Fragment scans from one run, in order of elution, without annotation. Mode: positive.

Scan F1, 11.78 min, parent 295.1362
116.9682 537
134.9789 57
195.0357 942
237.0831 999
295.1360 44

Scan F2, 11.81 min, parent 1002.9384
549.4861 9
575.4975 22
577.5108 26
603.5294 149
605.5417 8
675.6246 8
701.6371 65
703.6520 226
705.6700 75
717.6757 10
729.6645 69
731.6787 9
985.9073 9
1002.9301 999

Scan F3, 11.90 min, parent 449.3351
59.0631 789
116.9673 28
195.0347 146
196.0400 52
197.0426 24
217.0236 25
239.0003 28
253.0889 32
255.0883 29
449.3349 999

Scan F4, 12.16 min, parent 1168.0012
429.3704 999
445.3646 361
503.4178 46
1167.9893 794

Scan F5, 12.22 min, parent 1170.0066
429.3705 509
430.3763 188
431.3773 35
445.3650 99
446.3683 41
488.4318 39
504.4243 24
724.6401 25
831.7160 22
1170.0021 999

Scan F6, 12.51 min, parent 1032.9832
549.4858 23
577.5157 200
605.5466 11
731.6874 21
733.7010 210
759.7162 282
761.7299 21
787.7534 9
1032.9836 999

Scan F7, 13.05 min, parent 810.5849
184.0728 112
537.4836 30
551.4978 18
557.1575 16
616.1722 319
617.1736 10
627.5255 16
725.5560 18
751.5165 17
810.5912 999

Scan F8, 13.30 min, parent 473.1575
116.9678 148
134.9792 32
195.0359 788
237.0833 999
279.0925 96
473.1550 207

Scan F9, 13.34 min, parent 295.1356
116.9686 521
134.9791 64
195.0362 965
237.0833 999
295.1368 41

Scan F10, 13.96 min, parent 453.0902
217.0177 304
259.0651 999
453.0923 300

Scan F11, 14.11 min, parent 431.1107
116.9690 162
134.9792 31
195.0363 710
237.0834 999
431.1117 86

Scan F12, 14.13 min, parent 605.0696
217.0181 999
411.0465 809
605.0742 131

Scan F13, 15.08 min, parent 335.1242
59.0633 34
98.9753 13
146.8744 14
148.8850 27
149.0235 9
195.0382 15
217.0157 35
232.9841 44
256.9644 132
274.9750 35
277.1089 16
292.9961 22
317.0135 10
335.1236 999

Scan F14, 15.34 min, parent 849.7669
59.0639 26
549.4855 54
550.4886 129
551.5015 37
552.4808 5
552.5059 52
564.5020 7
575.5026 73
576.5009 170
577.5187 42
578.5173 106
603.5353 24
604.5366 37
849.7634 999

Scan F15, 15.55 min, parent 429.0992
59.0633 50
116.9690 115
193.0191 42
193.0548 42
195.0363 458
235.0689 115
237.0791 58
310.9941 66
329.0074 138
368.9323 54
368.9791 49
371.0530 999
383.3268 110
429.0931 102

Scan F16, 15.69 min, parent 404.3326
59.0639 270
239.0066 70
281.0541 64
297.0808 84
299.9249 88
341.3012 64
343.9752 87
345.9765 64
359.9970 100
363.0739 69
369.2997 999
387.3296 121
387.3536 61
404.3299 437

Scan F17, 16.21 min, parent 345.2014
59.0632 224
104.9927 214
180.9784 58
181.0138 203
199.0260 98
225.0050 39
262.9815 999
263.0163 33
284.9523 33
285.0651 33
328.0818 525
328.2057 38
345.2016 230

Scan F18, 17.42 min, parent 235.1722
57.0727 56
98.9761 143
114.9535 116
128.9678 35
132.9634 78
133.9678 35
156.9993 73
158.0118 199
179.1064 170
193.0197 240
217.0176 250
217.0486 56
218.1105 46
235.1687 999

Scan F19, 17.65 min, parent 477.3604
59.0624 999
195.0319 335
217.0190 245
237.0825 241
283.2235 279
314.9858 335
315.0125 229
356.9245 218
356.9531 261
372.9458 392
394.9637 247
416.9808 471
417.0597 461
460.2906 445

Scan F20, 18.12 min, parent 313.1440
59.0637 69
65.0401 45
91.0558 999
121.0326 34
149.0239 920
150.0078 82
192.8755 46
205.0856 195
223.0644 31
234.8933 128
313.1410 294

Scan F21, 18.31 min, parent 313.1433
59.0635 73
65.0412 47
91.0561 781
98.9752 70
149.0238 999
186.8912 35
192.8847 45
205.0868 292
234.8908 83
239.0698 75
252.9272 52
271.9311 80
271.9419 143
313.1415 359

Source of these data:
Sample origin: Homo sapiens
This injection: method: QTOF positive mode; material: blood plasma; time: baseline before first ECT; treatment: electroconvulsive therapy; clinical group: treatment-resistant depression
Data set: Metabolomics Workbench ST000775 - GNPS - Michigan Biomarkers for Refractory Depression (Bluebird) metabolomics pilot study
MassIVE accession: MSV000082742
